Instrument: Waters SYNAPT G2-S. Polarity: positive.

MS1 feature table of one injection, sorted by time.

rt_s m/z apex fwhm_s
96 231.098 5.4e2 8
96 216.054 5.4e2 14
96 350.997 4.8e2 9
97 152.057 7.8e3 12
97 505.996 1.7e3 11
97 364.065 9.7e2 15
97 174.039 8.6e2 11
97 403.940 6.2e2 14
97 298.138 6.1e2 16
97 303.955 4.5e2 17
98 215.139 5.1e3 13
98 301.130 4.6e3 11
98 279.137 2.6e3 15
98 345.224 2.5e3 18
98 259.092 2.1e3 7
98 241.082 1.9e3 9
98 401.023 1.6e3 8
98 310.101 7.4e2 6
98 232.140 6.4e2 14
98 355.160 5.8e2 11
98 520.973 5.1e2 5
98 345.170 5.0e2 11
99 281.074 5.2e3 7
99 338.096 1.2e3 9
99 381.187 1.2e3 19
99 286.151 5.0e2 4
100 275.101 1.7e3 13
100 369.034 1.1e3 10
100 460.275 7.6e2 9
100 194.118 5.4e2 22
100 363.174 4.5e2 12
101 249.085 6.7e3 35
101 253.118 4.3e3 11
101 292.166 2.2e3 10
101 363.178 6.2e2 17
101 236.999 4.8e2 15
101 346.226 4.4e2 7
101 236.092 4.4e2 8
102 251.106 2.9e3 10
102 297.057 6.6e2 11
